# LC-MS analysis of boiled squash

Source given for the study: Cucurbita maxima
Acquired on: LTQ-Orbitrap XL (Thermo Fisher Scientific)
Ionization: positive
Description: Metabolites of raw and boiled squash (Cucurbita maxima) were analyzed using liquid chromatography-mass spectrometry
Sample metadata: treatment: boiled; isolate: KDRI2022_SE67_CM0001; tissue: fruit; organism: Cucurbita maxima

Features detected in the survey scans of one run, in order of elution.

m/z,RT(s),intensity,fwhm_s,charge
425.217,1322,5.9e4,9,-
748.302,1323,9.0e4,9,1
827.335,1323,5.6e4,12,1
566.244,1325,6.0e4,7,-
387.165,1325,5.6e4,7,-
689.279,1327,2.5e5,7,1
235.187,1327,1.0e5,9,-
424.218,1327,9.7e4,9,-
349.201,1329,5.0e5,19,1
365.196,1329,2.1e5,9,1
227.128,1329,1.5e5,9,-
349.139,1329,1.1e5,7,-
301.180,1329,9.4e4,9,-
429.173,1329,8.6e4,9,-
374.144,1330,2.5e5,9,1
319.190,1330,2.5e5,9,1
414.233,1330,2.0e5,9,1
527.248,1330,1.4e5,9,1
347.185,1330,1.1e5,9,-
549.230,1330,1.1e5,9,1
431.188,1334,1.0e5,8,-
231.159,1334,1.0e5,10,-
426.233,1334,8.5e4,6,-
415.193,1334,5.8e4,10,-
378.239,1335,6.2e4,8,-
393.212,1335,5.7e4,10,-
799.409,1337,4.4e5,6,1
307.102,1337,2.4e5,8,-
227.164,1337,2.2e5,8,1
389.217,1337,1.9e5,8,1
794.454,1337,1.8e5,6,1
434.275,1337,1.8e5,8,1
427.173,1337,8.8e4,10,1
151.112,1337,8.3e4,8,-
167.143,1337,7.7e4,8,-
371.206,1337,6.4e4,8,-
777.427,1337,5.9e4,6,-
234.599,1337,5.8e4,10,-
235.189,1338,6.5e4,15,-
324.144,1340,8.7e4,8,-
393.154,1342,2.4e5,8,1
376.046,1345,8.4e4,15,-
291.097,1345,5.5e4,9,-
554.244,1349,1.3e5,7,1
375.165,1349,1.1e5,8,-
181.122,1351,4.3e5,12,1
728.276,1352,2.1e5,10,1
851.295,1352,1.4e5,8,-
453.116,1352,1.1e5,8,1
445.170,1352,6.2e4,8,-
145.050,1354,4.3e5,6,-
289.092,1354,3.6e5,8,1
163.060,1354,3.6e5,10,1
348.129,1354,3.0e5,10,1
127.039,1354,2.8e5,72,1
460.217,1354,2.1e5,8,1
846.339,1354,1.9e5,6,1
415.160,1354,1.7e5,8,1
1017.492,1354,1.5e5,8,2
379.138,1354,1.5e5,8,1
271.081,1354,1.5e5,8,-
1023.434,1354,1.3e5,8,1
829.313,1354,9.9e4,6,1
549.196,1354,9.7e4,10,1
227.057,1354,9.6e4,8,2
518.259,1354,7.1e4,10,-
760.321,1354,7.0e4,8,1
474.197,1354,6.8e4,10,1
459.124,1354,6.5e4,8,-
595.166,1355,1.1e5,8,1
1103.433,1355,8.7e4,8,1
252.087,1357,3.0e5,8,1
235.169,1357,6.7e4,31,-
1144.063,1357,5.7e4,8,-
712.355,1359,2.6e5,10,1
705.253,1359,1.6e5,16,1
1275.572,1359,1.2e5,8,1
356.098,1359,9.6e4,8,1
377.180,1359,7.6e4,13,1
165.055,1359,7.4e4,8,-
979.447,1359,6.3e4,6,2
683.292,1359,6.3e4,19,1
315.134,1360,2.2e5,8,1
412.217,1360,9.3e4,14,-
225.148,1362,3.9e5,8,1
387.201,1362,1.8e5,10,1
235.175,1362,1.7e5,16,-
235.187,1362,1.2e5,14,1
432.259,1362,7.3e4,8,-
123.080,1362,5.6e4,8,-
409.183,1363,2.3e5,8,1
365.196,1363,1.1e5,8,1
349.201,1363,9.0e4,10,-
625.176,1365,4.2e5,8,1
251.128,1365,1.4e5,8,1
695.292,1365,9.1e4,11,1
564.229,1367,3.8e5,8,1
473.202,1367,2.5e5,8,1
233.117,1367,1.0e5,8,-
490.228,1367,7.5e4,8,-
443.097,1367,6.4e4,11,1
665.282,1368,4.6e5,10,1
574.249,1368,1.9e5,8,1
528.244,1368,1.2e5,8,1
377.159,1368,1.0e5,8,1
359.149,1368,8.8e4,6,-
313.143,1368,5.8e4,6,-
524.270,1370,2.0e5,10,1
393.154,1370,1.5e5,8,1
619.788,1370,8.5e4,8,2
633.255,1370,7.0e4,8,-
375.144,1370,5.9e4,8,-
462.197,1371,3.6e5,8,1
247.133,1371,3.0e5,8,1
467.152,1371,9.3e4,8,1
121.065,1371,8.8e4,8,-
427.196,1371,7.1e4,8,1
444.223,1373,2.5e5,8,1
265.143,1373,1.9e5,8,-
495.197,1373,1.0e5,9,-
472.254,1373,5.7e4,8,-
540.207,1375,1.2e5,9,1
413.217,1375,7.3e4,9,-
133.065,1378,1.0e5,11,-
235.175,1382,1.7e5,45,-
438.233,1384,2.5e5,7,1
354.176,1384,1.5e5,10,1
281.117,1384,1.3e5,7,-
199.180,1384,7.8e4,1284,-
416.264,1384,7.5e4,9,1
478.207,1384,6.7e4,7,-
349.201,1384,5.6e4,9,1
235.175,1387,1.3e5,29,-
319.129,1387,1.2e5,9,1
475.217,1389,1.3e5,21,1
641.317,1389,7.2e4,12,-
526.192,1389,6.0e4,9,-
665.282,1391,4.0e5,7,1
209.154,1391,1.6e5,14,1
393.188,1391,1.1e5,16,-
361.139,1392,5.5e4,9,1
191.143,1394,1.4e5,9,1
633.255,1394,1.1e5,7,1
658.343,1396,1.2e5,9,1
391.172,1396,5.5e4,7,-
307.102,1398,1.1e5,10,1
417.173,1399,2.3e5,10,1
667.297,1399,2.3e5,10,1
289.092,1399,9.9e4,9,-
470.202,1399,6.0e4,9,-
471.186,1399,5.9e4,9,-
431.191,1401,4.6e5,9,1
453.173,1401,4.3e5,9,1
143.070,1401,2.1e5,9,-
205.122,1401,2.0e5,9,-
861.375,1401,1.5e5,7,-
1025.507,1401,1.5e5,9,2
878.402,1401,1.3e5,7,-
413.180,1401,1.0e5,9,1
215.107,1401,7.9e4,9,-
492.244,1401,7.2e4,26,-
376.046,1401,7.0e4,53,-
1039.465,1401,6.7e4,9,1
235.073,1401,6.6e4,9,-
191.107,1401,5.7e4,9,-
173.096,1401,5.5e4,9,-
317.149,1403,3.3e5,9,1
695.292,1403,3.0e5,10,1
434.238,1403,1.0e5,9,1
219.138,1403,6.8e4,9,-
693.277,1403,5.5e4,10,1
207.138,1406,4.9e5,10,1
225.148,1406,7.5e4,10,-
371.206,1410,4.5e5,10,1
393.188,1410,1.4e5,10,1
161.060,1411,1.3e5,9,-
443.170,1411,8.6e4,10,1
291.097,1415,8.8e4,9,1
349.201,1415,6.9e4,14,1
412.218,1417,1.5e5,9,1
377.180,1417,1.3e5,9,1
660.286,1417,1.2e5,9,-
643.259,1417,9.6e4,9,-
499.181,1419,2.6e5,12,1
534.218,1419,1.5e5,14,1
742.292,1419,7.6e4,9,1
271.154,1420,3.6e5,7,1
253.143,1420,3.5e5,9,1
172.133,1420,2.6e5,17,1
455.189,1420,2.4e5,7,1
433.207,1420,1.0e5,9,1
217.191,1420,7.3e4,16,-
481.400,1424,7.5e4,7,-
520.275,1425,1.1e5,8,-
513.173,1425,1.1e5,8,-
1047.521,1425,1.1e5,8,2
966.454,1425,1.0e5,7,-
475.217,1425,9.1e4,7,-
321.144,1425,8.2e4,8,-
971.410,1425,7.9e4,7,-
